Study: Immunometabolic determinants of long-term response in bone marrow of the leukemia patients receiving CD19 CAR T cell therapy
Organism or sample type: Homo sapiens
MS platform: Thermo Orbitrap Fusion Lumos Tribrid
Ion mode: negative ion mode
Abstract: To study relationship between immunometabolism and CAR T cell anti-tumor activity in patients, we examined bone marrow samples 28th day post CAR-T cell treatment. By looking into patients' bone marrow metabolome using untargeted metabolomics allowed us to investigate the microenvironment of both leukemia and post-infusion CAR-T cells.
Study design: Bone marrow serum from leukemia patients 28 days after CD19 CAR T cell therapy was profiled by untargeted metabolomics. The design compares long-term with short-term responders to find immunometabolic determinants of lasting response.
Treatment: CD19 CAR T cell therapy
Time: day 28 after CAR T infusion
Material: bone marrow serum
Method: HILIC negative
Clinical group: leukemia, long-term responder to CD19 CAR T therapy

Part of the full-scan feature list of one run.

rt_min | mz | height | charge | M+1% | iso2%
6.53 | 325.184 | 1.4e5 | - | - | -
6.53 | 312.983 | 7.8e4 | - | - | -
6.53 | 227.973 | 7.7e4 | - | - | -
6.53 | 196.903 | 6.9e4 | - | - | -
6.54 | 263.950 | 7.1e5 | 1 | 10 | -
6.54 | 444.123 | 5.3e5 | 1 | 22 | -
6.54 | 242.052 | 2.3e5 | - | - | -
6.54 | 195.906 | 2.3e5 | 1 | 9 | -
6.54 | 290.969 | 1.6e5 | - | - | -
6.54 | 156.945 | 8.4e4 | - | - | -
6.54 | 218.033 | 7.2e4 | - | - | -
6.55 | 243.018 | 9.7e4 | - | - | -
6.55 | 339.200 | 8.2e4 | - | - | -
6.55 | 201.957 | 7.3e4 | - | - | -
6.56 | 98.025 | 3.0e5 | - | - | -
6.56 | 298.070 | 1.8e5 | - | - | -
6.56 | 311.169 | 1.7e5 | 1 | 18 | -
6.56 | 325.089 | 1.2e5 | - | - | -
6.56 | 272.883 | 1.1e5 | - | - | -
6.56 | 455.229 | 1.0e5 | - | - | -
6.56 | 297.153 | 8.8e4 | - | - | -
6.56 | 165.019 | 7.0e4 | - | - | -
6.56 | 244.083 | 6.8e4 | - | - | -
6.56 | 300.067 | 6.6e4 | - | - | -
6.57 | 208.935 | 8.3e5 | - | - | -
6.57 | 283.079 | 4.8e5 | 1 | 10 | -
6.57 | 258.056 | 4.2e5 | 1 | 8 | -
6.57 | 117.019 | 4.1e5 | - | - | -
6.57 | 117.056 | 1.9e5 | - | - | -
6.57 | 355.013 | 1.3e5 | - | - | -
6.57 | 137.036 | 1.2e5 | - | - | -
6.57 | 245.139 | 8.9e4 | - | - | -
6.57 | 288.076 | 8.8e4 | - | - | -
6.57 | 209.934 | 8.7e4 | - | - | -
6.57 | 247.040 | 8.6e4 | - | - | -
6.57 | 199.098 | 7.2e4 | - | - | -
6.58 | 197.082 | 1.1e6 | 1 | 12 | -
6.58 | 171.066 | 7.0e5 | - | - | -
6.58 | 211.098 | 2.4e5 | - | - | -
6.58 | 181.014 | 2.3e5 | - | - | -
